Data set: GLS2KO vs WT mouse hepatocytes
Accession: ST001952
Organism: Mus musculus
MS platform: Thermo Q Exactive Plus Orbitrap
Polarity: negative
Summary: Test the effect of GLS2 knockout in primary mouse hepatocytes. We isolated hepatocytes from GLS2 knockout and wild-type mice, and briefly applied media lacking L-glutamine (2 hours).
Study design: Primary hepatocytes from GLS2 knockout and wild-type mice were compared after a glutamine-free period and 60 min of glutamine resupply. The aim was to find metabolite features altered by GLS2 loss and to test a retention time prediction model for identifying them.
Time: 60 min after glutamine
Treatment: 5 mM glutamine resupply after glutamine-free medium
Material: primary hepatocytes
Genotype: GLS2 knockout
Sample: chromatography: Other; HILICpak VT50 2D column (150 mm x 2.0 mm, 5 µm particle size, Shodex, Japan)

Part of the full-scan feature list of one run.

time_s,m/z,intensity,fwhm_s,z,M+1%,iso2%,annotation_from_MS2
275,92.025,1.8e6,31,-,-,-,C4H2N3-
275,75.009,1.5e6,31,-,-,-,
276,126.905,4.5e7,31,-,-,-,
276,98.949,2.1e6,45,-,-,-,
276,100.946,7.0e5,31,-,-,-,
276,102.056,4.0e5,49,-,-,-,
286,134.047,4.4e5,24,-,-,-,C5H4N5-
298,92.025,1.9e6,59,-,-,-,C4H2N3-
298,69.009,8.5e5,59,-,-,-,
305,248.843,5.8e5,15,-,-,-,
310,85.004,2.4e6,58,1,2,-,
310,182.989,5.1e5,38,1,3,-,C3HF6O2-
311,174.077,1.2e6,81,1,6,1,C7H12NO4-
312,126.905,6.8e7,40,-,-,-,
312,371.933,3.1e6,24,1,6,-,
312,172.098,1.1e6,49,1,7,-,C8H14NO3-
313,276.799,9.6e6,24,-,-,-,
313,103.040,9.1e5,26,1,3,-,C4H7O3-
318,126.759,4.0e5,4,-,-,-,
322,98.949,4.1e6,34,-,-,-,
322,100.946,1.3e6,28,-,-,-,
322,248.843,1.2e6,18,-,-,-,
322,102.056,4.5e5,41,-,-,-,
322,302.101,6.0e5,12,1,7,2,C9H21NO8P-
322,127.051,4.4e5,4,-,-,-,
323,75.009,2.4e6,41,1,2,-,
323,83.025,5.1e5,104,-,-,-,
325,292.773,8.1e5,4,-,-,-,
328,280.908,1.0e6,26,1,4,12,
328,364.870,7.2e5,22,1,5,18,
328,196.947,5.1e5,18,1,3,7,
332,128.960,2.5e7,18,1,2,8,
332,464.805,1.2e6,15,-,-,-,
332,548.766,8.2e5,15,-,-,-,
332,382.842,5.8e5,15,1,5,9,
336,296.882,3.6e6,20,-,-,-,
336,380.844,2.2e6,16,-,-,-,
336,212.921,1.3e6,21,-,-,-,
336,298.881,8.0e5,16,-,-,-,
341,89.024,1.2e6,10,1,3,5,
345,187.001,4.8e5,11,1,6,6,
346,103.040,6.5e6,13,1,4,1,
350,112.986,4.7e6,34,-,-,-,
350,210.866,6.5e5,54,-,-,-,
350,116.072,4.3e5,11,1,5,-,
365,92.025,1.6e6,34,-,-,-,
370,85.004,1.8e6,34,-,-,-,
370,83.025,4.2e5,34,-,-,-,
371,75.009,1.6e6,34,-,-,-,
371,69.009,6.4e5,34,1,3,-,
376,380.714,1.4e6,18,-,-,-,
376,292.773,1.1e6,15,-,-,-,
376,182.989,4.7e5,36,1,3,-,C3HF6O2-
377,126.905,3.9e7,26,-,-,-,
377,98.949,1.4e6,23,-,-,-,
377,100.946,4.3e5,23,-,-,-,
377,194.892,4.2e5,23,-,-,-,
379,276.799,5.0e5,5,-,-,-,
380,264.934,7.1e5,4,1,4,6,
380,332.922,9.0e5,3,1,5,7,
380,468.897,9.0e5,4,1,8,4,
380,400.910,7.7e5,4,1,7,5,
380,536.884,7.4e5,4,1,7,-,
380,604.872,6.8e5,4,1,8,6,
380,672.861,4.1e5,5,1,17,8,
383,112.863,5.5e5,5,-,-,-,
385,758.871,7.3e5,7,1,17,-,
385,826.857,6.1e5,7,1,15,-,
385,690.883,4.9e5,7,-,-,-,
386,452.923,9.8e6,9,1,7,2,
386,520.910,7.2e6,9,1,8,3,
386,588.898,5.6e6,8,1,8,3,
386,656.887,3.1e6,8,1,8,5,
386,724.876,2.6e6,8,1,11,-,
386,792.864,1.8e6,7,1,12,3,
386,860.853,1.0e6,7,1,14,-,
386,928.839,6.5e5,7,1,18,-,
386,112.986,1.2e8,9,1,2,1,
386,248.960,2.6e7,9,1,5,1,
386,316.948,2.1e7,9,1,5,2,
386,180.973,1.2e7,9,1,3,1,
386,384.936,1.2e7,9,1,6,2,
386,69.009,6.3e5,12,-,-,-,
387,373.067,1.5e6,3,1,7,-,
387,191.995,1.4e6,3,-,-,-,C2H7NO3S [M-H+HCOONa]-
387,441.054,1.0e6,3,1,11,-,
387,509.041,6.4e5,3,1,11,-,
387,327.970,4.7e5,4,-,-,-,
387,577.030,4.1e5,3,1,13,-,
387,395.958,4.1e5,3,-,-,-,
388,305.079,4.4e6,4,1,7,4,
388,238.932,3.3e6,3,-,-,-,
388,306.919,3.1e6,3,-,-,-,
388,374.907,1.5e6,3,-,-,-,
388,296.890,1.5e6,3,-,-,-,
388,442.894,1.0e6,3,-,-,-,
388,240.929,1.0e6,4,-,-,-,
388,308.916,9.6e5,3,-,-,-,
388,298.887,8.4e5,3,-,-,-,
388,510.881,6.8e5,3,-,-,-,
